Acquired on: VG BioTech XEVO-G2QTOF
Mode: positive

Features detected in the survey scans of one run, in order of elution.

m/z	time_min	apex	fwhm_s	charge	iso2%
226.015	12.79	4.2e2	2	-	-
95.044	12.79	3.6e2	2	-	-
335.153	12.80	8.6e2	2	-	-
91.009	12.80	8.5e2	1	-	-
153.960	12.80	7.0e2	2	-	-
180.004	12.80	6.0e2	1	-	-
143.984	12.80	9.6e2	1	-	-
117.960	12.80	7.9e2	2	-	-
89.507	12.80	6.3e2	2	-	-
182.024	12.80	6.0e2	2	-	-
483.245	12.80	5.9e2	2	-	-
102.034	12.80	5.4e2	1	-	-
202.998	12.80	3.8e2	1	-	-
99.513	12.80	9.6e2	2	-	-
231.978	12.80	7.7e2	1	-	-
99.970	12.80	6.1e2	1	-	-
332.919	12.80	5.1e2	2	-	-
330.896	12.80	4.1e2	1	-	-
89.008	12.80	4.1e2	1	-	-
286.909	12.80	3.7e2	1	-	-
141.959	12.80	8.5e2	3	-	-
158.001	12.80	5.7e2	1	-	-
126.970	12.80	4.9e2	1	-	-
138.981	12.80	4.9e2	2	-	-
183.972	12.80	4.5e2	1	-	-
284.912	12.80	8.1e2	2	-	-
174.958	12.80	7.0e2	3	-	-
484.246	12.80	4.8e2	1	-	-
92.503	12.80	8.3e2	1	-	-
125.988	12.80	6.9e2	1	-	-
98.962	12.80	6.2e2	1	-	-
92.006	12.80	5.8e2	1	-	-
289.981	12.80	5.8e2	1	-	-
100.510	12.80	4.9e2	2	-	-
101.965	12.80	3.6e2	1	-	-
236.957	12.80	3.5e2	1	-	-
203.971	12.81	6.6e2	1	-	-
290.016	12.81	4.0e2	1	-	-
167.014	12.81	6.3e2	3	-	-
180.005	12.81	4.0e2	1	-	-
498.264	12.81	9.7e2	1	-	-
158.006	12.81	5.5e2	2	-	-
176.954	12.81	5.2e2	3	-	-
183.981	12.81	3.8e2	1	-	-
196.999	12.81	3.4e2	1	-	-
613.476	12.81	5.1e2	1	-	-
313.905	12.82	3.9e2	1	-	-
251.140	12.82	3.5e2	1	-	-
224.988	12.82	5.1e2	1	-	-
160.984	12.82	4.3e2	3	-	-
181.995	12.82	3.8e2	1	-	-
498.259	12.82	6.2e2	1	-	-
284.908	12.82	3.5e2	2	-	-
180.008	12.82	3.4e2	1	-	-
256.916	12.82	8.6e2	2	1	-
188.976	12.83	4.7e2	1	-	-
109.523	12.83	3.8e2	1	-	-
181.986	12.84	4.0e2	1	-	-
201.986	12.84	3.7e2	1	-	-
182.984	12.84	7.4e2	1	-	-
302.900	12.84	3.6e2	2	-	-
167.997	12.85	6.3e2	1	-	-
284.912	12.85	4.3e2	1	-	-
185.993	12.85	3.5e2	1	-	-
182.980	12.86	6.6e2	1	-	-
125.966	12.86	4.4e2	3	-	-
108.962	12.87	3.7e2	2	-	-
149.989	12.87	8.5e2	4	-	-
183.966	12.87	3.5e2	2	-	-
140.951	12.88	5.6e2	1	-	-
131.531	12.88	3.8e2	1	-	-
140.954	12.88	6.1e2	3	-	-
143.039	12.88	4.5e2	2	-	-
224.993	12.88	4.1e2	1	-	-
130.009	12.88	7.4e2	4	-	-
172.957	12.89	8.0e2	1	-	-
195.998	12.89	6.8e2	1	-	-
176.953	12.89	3.9e2	2	-	-
130.966	12.90	4.8e2	1	-	-
249.913	12.90	3.8e2	1	1	-
284.913	12.90	6.4e2	3	-	-
195.992	12.90	4.8e2	1	-	-
254.909	12.91	3.5e2	1	-	-
201.979	12.91	4.8e2	2	-	-
253.912	12.91	4.1e2	2	-	-
258.910	12.91	3.7e2	2	-	-
353.831	12.91	3.6e2	1	-	-
258.892	12.92	4.0e2	1	-	-
356.842	12.92	3.7e2	2	-	-
249.916	12.92	4.9e2	3	-	-
254.918	12.92	9.0e2	2	-	-
160.984	12.92	4.9e2	3	-	-
353.837	12.92	3.9e2	1	-	-
149.991	12.92	5.2e2	1	1	-
341.808	12.92	4.8e2	2	-	-
202.953	12.93	4.4e2	2	-	-
154.966	12.93	4.3e2	1	-	-
186.981	12.93	3.5e2	1	-	-
102.015	12.93	3.7e2	1	-	-
354.841	12.93	3.6e2	1	-	-
149.988	12.94	5.4e2	5	-	-
140.951	12.94	3.6e2	1	-	-
144.983	12.95	7.4e2	5	-	-
195.995	12.95	7.2e2	3	-	-
113.018	12.95	3.6e2	3	-	-
126.970	12.95	7.0e2	1	-	-
154.968	12.95	5.7e2	1	-	-
130.009	12.95	6.0e2	5	-	-
143.041	12.96	4.6e2	2	-	-
213.890	12.96	4.4e2	0	-	-
254.917	12.96	6.6e2	2	-	-
110.523	12.96	4.7e2	1	-	-
154.964	12.96	3.6e2	1	-	-
195.996	12.96	7.2e2	3	-	-
90.508	12.96	6.1e2	1	-	-
156.992	12.96	5.2e2	1	-	-
171.990	12.96	4.5e2	0	-	-
156.988	12.96	3.6e2	1	-	-
182.964	12.97	7.2e2	5	-	-
98.512	12.97	4.0e2	2	-	-
115.965	12.97	4.0e2	3	-	-
109.022	13.00	3.7e2	2	-	-
149.991	13.00	3.5e2	2	-	-
181.979	13.00	4.3e2	2	-	-
143.959	13.01	4.5e2	2	-	-
180.990	13.01	4.1e2	3	-	-
96.963	13.01	3.6e2	2	-	-
140.953	13.01	5.6e2	1	-	-
110.521	13.01	7.1e2	7	-	-
223.990	13.01	4.0e2	1	-	-
172.956	13.01	3.4e2	1	-	-
112.520	13.02	3.8e2	0	-	-
156.992	13.02	3.5e2	1	-	-
171.995	13.02	8.7e2	1	-	-
98.513	13.02	6.1e2	2	-	-
140.997	13.02	4.2e2	1	-	-
143.041	13.02	4.3e2	1	-	-
139.987	13.03	5.1e2	1	-	-
154.967	13.03	6.3e2	6	-	-
186.957	13.04	9.8e2	2	-	-
111.985	13.04	4.1e2	9	-	-
183.989	13.04	5.0e2	2	-	-
199.991	13.04	3.9e2	1	-	-
90.506	13.04	3.6e2	2	-	-
186.982	13.04	5.6e2	3	-	-
109.022	13.05	4.3e2	2	-	-
159.966	13.05	5.4e2	6	-	-
199.988	13.05	4.2e2	2	-	-
186.955	13.05	8.2e2	1	-	-
182.961	13.05	5.4e2	6	-	-
156.969	13.05	3.9e2	0	-	-
139.986	13.06	4.2e2	1	-	-
180.989	13.06	3.9e2	2	-	-
182.965	13.06	5.9e2	3	-	-
169.964	13.06	9.0e2	1	-	-
181.977	13.07	3.8e2	2	-	-
90.504	13.07	3.8e2	1	-	-
142.960	13.07	3.6e2	2	-	-
241.886	13.07	5.6e2	1	-	-
137.992	13.08	3.7e2	1	-	-
140.955	13.08	3.6e2	1	-	-
97.968	13.08	3.9e2	4	-	-
183.989	13.09	4.8e2	1	-	-
139.965	13.09	4.4e2	2	-	-
282.913	13.09	3.4e2	1	-	-
139.988	13.09	4.6e2	1	-	-
143.957	13.09	4.0e2	1	-	-
195.994	13.10	4.7e2	4	-	-
199.986	13.10	4.5e2	3	-	-
139.964	13.10	4.1e2	1	-	-
137.988	13.10	3.4e2	5	-	-
142.961	13.11	5.1e2	2	-	-
97.971	13.12	5.1e2	2	-	-
143.961	13.12	4.3e2	5	-	-
182.961	13.12	6.6e2	4	-	-
139.966	13.12	5.5e2	2	-	-
169.966	13.13	8.7e2	2	-	-
130.007	13.13	3.6e2	1	-	-
139.991	13.13	4.5e2	1	-	-
241.885	13.13	3.7e2	2	-	-
158.006	13.14	6.5e2	1	-	-
186.981	13.14	3.8e2	1	-	-
97.972	13.15	3.6e2	1	-	-
199.990	13.15	5.6e2	6	-	-
154.970	13.15	5.3e2	2	-	-
186.983	13.16	3.5e2	1	-	-
142.961	13.16	4.6e2	4	-	-
114.971	13.17	3.6e2	5	-	-
112.017	13.17	6.3e2	1	-	-
169.963	13.17	3.4e2	2	-	-
154.969	13.18	7.0e2	2	-	-
199.993	13.18	3.6e2	1	-	-
182.963	13.19	6.9e2	2	-	-
195.997	13.19	3.6e2	4	-	-
110.521	13.19	3.4e2	3	-	-
199.986	13.19	4.7e2	2	-	-
158.001	13.20	5.2e2	3	-	-
184.983	13.20	5.5e2	1	-	-
130.009	13.21	3.6e2	1	-	-
199.993	13.21	3.5e2	1	-	-
